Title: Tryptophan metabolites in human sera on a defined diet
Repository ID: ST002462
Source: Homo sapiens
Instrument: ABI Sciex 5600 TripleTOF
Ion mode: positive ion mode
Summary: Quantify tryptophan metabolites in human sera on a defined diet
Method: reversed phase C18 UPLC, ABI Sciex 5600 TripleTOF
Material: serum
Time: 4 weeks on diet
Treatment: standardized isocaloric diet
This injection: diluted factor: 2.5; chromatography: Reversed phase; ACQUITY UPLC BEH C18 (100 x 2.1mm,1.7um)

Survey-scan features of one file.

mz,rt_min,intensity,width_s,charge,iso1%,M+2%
175.995,2.19,1.8e2,11,-,-,-
219.125,2.19,1.7e2,18,-,-,-
169.211,2.19,1.7e2,37,-,-,-
271.293,2.19,1.6e2,21,-,-,-
206.998,2.19,1.6e2,14,-,-,-
129.027,2.19,1.5e2,14,-,-,-
127.159,2.19,1.5e2,25,-,-,-
129.065,2.19,1.5e2,14,-,-,-
147.126,2.19,1.5e2,30,-,-,-
171.162,2.19,1.4e2,14,-,-,-
124.049,2.19,1.4e2,23,-,-,-
145.968,2.19,1.4e2,16,-,-,-
114.100,2.19,1.4e2,34,-,-,-
348.114,2.19,1.3e2,11,-,-,-
201.977,2.19,1.3e2,28,-,-,-
395.378,2.19,1.3e2,21,-,-,-
202.973,2.19,1.2e2,18,-,-,-
211.161,2.19,1.2e2,18,-,-,-
56.968,2.19,1.1e2,11,-,-,-
133.111,2.19,1.0e2,14,-,-,-
112.084,2.19,1.0e2,48,-,-,-
153.140,2.19,9.5e1,34,-,-,-
142.978,2.19,8.6e1,55,-,-,-
140.083,2.19,8.0e1,48,-,-,-
189.979,2.19,7.5e1,16,-,-,-
97.036,2.19,5.8e1,37,-,-,-
234.043,2.23,6.6e2,9,-,-,-
203.991,2.23,3.9e2,14,-,-,-
189.026,2.23,2.9e2,9,-,-,-
155.017,2.23,2.8e2,14,-,-,-
153.001,2.23,1.6e2,11,-,-,-
125.001,2.23,6.1e1,9,-,-,-
352.352,2.26,6.7e2,23,-,-,-
216.031,2.26,1.5e2,16,-,-,-
202.021,2.26,1.1e2,9,-,-,-
373.146,2.26,1.0e2,21,-,-,-
172.113,2.26,1.0e2,37,-,-,-
129.982,2.26,8.0e1,23,-,-,-
143.095,2.26,8.0e1,23,-,-,-
282.311,2.26,6.9e1,23,-,-,-
198.096,2.26,6.7e1,21,-,-,-
182.979,2.26,6.1e1,48,-,-,-
87.950,2.26,5.6e1,23,-,-,-
186.129,2.26,5.4e1,67,-,-,-
135.091,2.26,3.4e1,48,-,-,-
188.086,2.30,6.1e2,12,-,-,-
119.718,2.30,6.0e2,9,-,-,-
91.061,2.30,4.2e2,12,-,-,-
79.059,2.30,4.0e2,12,-,-,-
77.043,2.30,3.8e2,14,-,-,-
93.077,2.30,2.5e2,14,-,-,-
102.055,2.30,2.5e2,9,-,-,-
148.089,2.30,2.4e2,9,-,-,-
175.025,2.30,2.1e2,12,-,-,-
105.078,2.30,1.5e2,14,-,-,-
118.075,2.30,1.4e2,21,-,-,-
165.079,2.30,9.7e1,16,-,-,-
123.091,2.30,6.5e1,32,-,-,-
137.076,2.38,9.3e1,37,-,-,-
279.125,2.38,9.0e1,14,-,-,-
212.068,2.38,6.4e1,32,-,-,-
214.162,2.38,5.2e1,16,-,-,-
171.098,2.42,1.6e2,23,-,-,-
313.179,2.42,1.6e2,55,-,-,-
369.359,2.42,1.4e2,37,-,-,-
161.027,2.42,1.2e2,25,-,-,-
162.124,2.42,1.1e2,16,-,-,-
210.950,2.42,9.2e1,25,-,-,-
139.124,2.42,8.8e1,30,-,-,-
139.976,2.42,8.3e1,28,-,-,-
253.208,2.42,7.9e1,18,-,-,-
226.282,2.42,7.7e1,9,-,-,-
113.069,2.42,7.6e1,18,-,-,-
202.127,2.42,7.2e1,62,-,-,-
126.982,2.42,6.9e1,9,-,-,-
172.002,2.42,6.4e1,23,-,-,-
174.130,2.42,6.3e1,71,-,-,-
153.104,2.42,6.2e1,46,-,-,-
163.091,2.42,4.9e1,23,-,-,-
101.067,2.46,2.5e2,9,-,-,-
141.068,2.46,9.0e1,14,-,-,-
83.055,2.46,6.3e1,39,-,-,-
247.155,2.49,4.9e2,11,-,-,-
86.102,2.49,1.3e2,11,-,-,-
184.113,2.49,5.1e1,32,-,-,-
134.080,2.49,3.1e1,18,-,-,-
223.130,2.53,2.3e2,7,-,-,-
139.088,2.53,2.2e2,9,-,-,-
249.081,2.53,9.2e1,32,-,-,-
200.110,2.53,8.1e1,11,-,-,-
75.049,2.53,6.7e1,23,-,-,-
111.090,2.53,6.4e1,32,-,-,-
156.115,2.53,6.3e1,16,-,-,-
185.004,2.53,6.0e1,25,-,-,-
163.956,2.53,4.4e1,14,-,-,-
85.947,2.53,4.3e1,23,-,-,-
279.130,2.57,4.7e2,11,-,-,-
208.965,2.57,3.5e2,14,-,-,-
190.952,2.57,2.5e2,14,-,-,-
185.101,2.57,2.2e2,18,-,-,-
123.066,2.57,2.0e2,30,-,-,-
182.099,2.57,1.9e2,9,-,-,-
159.977,2.57,1.4e2,62,-,-,-
274.121,2.57,1.3e2,11,-,-,-
223.087,2.57,1.1e2,37,-,-,-
132.076,2.57,1.1e2,16,-,-,-
151.124,2.57,8.9e1,18,-,-,-
111.972,2.57,8.3e1,14,-,-,-
239.115,2.57,7.9e1,28,-,-,-
262.884,2.57,7.7e1,9,-,-,-
175.056,2.57,7.6e1,21,-,-,-
219.987,2.57,7.5e1,25,-,-,-
125.978,2.57,6.4e1,23,-,-,-
175.131,2.57,6.3e1,28,-,-,-
197.113,2.57,6.2e1,18,-,-,-
100.120,2.57,6.0e1,14,-,-,-
82.019,2.57,4.3e1,14,-,-,-
148.106,2.57,4.2e1,30,-,-,-
124.096,2.57,3.9e1,16,-,-,-
117.944,2.61,6.1e2,30,1,11,-
143.972,2.61,2.8e2,23,-,-,-
145.968,2.61,1.5e2,23,-,-,-
110.970,2.61,1.3e2,11,-,-,-
128.079,2.61,1.1e2,28,-,-,-
148.948,2.61,7.8e1,23,-,-,-
95.093,2.61,7.3e1,34,-,-,-
87.950,2.61,6.8e1,16,-,-,-
70.070,2.61,5.1e1,32,-,-,-
140.973,2.61,3.8e1,14,-,-,-
89.946,2.65,6.1e2,28,-,-,-
220.135,2.65,4.1e2,12,-,-,-
136.074,2.65,3.8e2,34,-,-,-
97.975,2.65,3.7e2,21,-,-,-
195.931,2.65,3.4e2,21,-,-,-
173.145,2.65,2.8e2,12,-,-,-
99.976,2.65,2.6e2,21,-,-,-
235.193,2.65,2.2e2,16,-,-,-
173.095,2.65,2.0e2,14,-,-,-
225.097,2.65,1.9e2,14,-,-,-
128.981,2.65,1.9e2,23,-,-,-
234.114,2.65,1.8e2,18,-,-,-
167.933,2.65,1.8e2,12,-,-,-
126.066,2.65,1.6e2,28,-,-,-
101.972,2.65,1.2e2,21,-,-,-
168.087,2.65,1.2e2,12,-,-,-
155.098,2.65,1.2e2,28,-,-,-
102.021,2.65,1.1e2,28,-,-,-
225.980,2.65,1.0e2,18,-,-,-
181.114,2.65,1.0e2,21,-,-,-
258.912,2.65,9.8e1,16,-,-,-
250.064,2.65,9.6e1,14,-,-,-
215.994,2.65,9.0e1,30,-,-,-
109.073,2.65,8.5e1,14,-,-,-
125.071,2.65,8.3e1,57,-,-,-
161.111,2.65,8.2e1,21,-,-,-
139.052,2.65,8.0e1,28,-,-,-
209.139,2.65,7.8e1,23,-,-,-
146.131,2.65,7.8e1,14,-,-,-
170.133,2.65,7.1e1,32,-,-,-
116.117,2.65,6.6e1,9,-,-,-
103.964,2.65,6.6e1,28,-,-,-
172.148,2.65,6.2e1,37,-,-,-
105.042,2.65,6.0e1,23,-,-,-
138.990,2.65,6.0e1,14,-,-,-
257.276,2.65,5.4e1,46,-,-,-
71.053,2.65,3.7e1,21,-,-,-
111.127,2.65,3.2e1,23,-,-,-
199.127,2.69,3.5e2,16,-,-,-
90.953,2.69,6.9e1,39,-,-,-
80.029,2.69,4.7e1,32,-,-,-
159.128,2.69,4.3e1,28,-,-,-
81.039,2.69,3.4e1,28,-,-,-
56.052,2.76,1.7e2,21,-,-,-
171.014,2.76,1.0e2,18,-,-,-
217.025,2.76,9.0e1,14,-,-,-
371.362,2.76,7.8e1,18,-,-,-
140.000,2.76,7.4e1,37,-,-,-
137.074,2.76,7.4e1,18,-,-,-
230.126,2.76,5.9e1,18,-,-,-
101.948,2.76,5.9e1,23,-,-,-
55.058,2.76,5.0e1,28,-,-,-
103.048,2.76,4.6e1,16,-,-,-
155.017,2.76,4.4e1,25,-,-,-
123.127,2.76,3.0e1,18,-,-,-
354.360,2.80,1.3e2,14,-,-,-
367.340,2.80,9.9e1,14,-,-,-
172.996,2.80,8.7e1,21,-,-,-
193.938,2.80,8.2e1,21,-,-,-
177.072,2.80,5.9e1,18,-,-,-
183.096,2.80,3.2e1,14,-,-,-
202.164,2.84,5.9e1,11,-,-,-
204.029,2.88,4.6e2,7,-,-,-
168.079,2.92,1.3e2,9,-,-,-
81.022,2.92,5.5e1,34,-,-,-
215.040,2.92,5.4e1,18,-,-,-
186.974,2.95,3.2e2,9,-,-,-
225.281,2.95,3.0e2,12,-,-,-
236.965,2.95,2.7e2,14,-,-,-
335.161,2.95,2.6e2,14,-,-,-
241.278,2.95,2.6e2,21,-,-,-
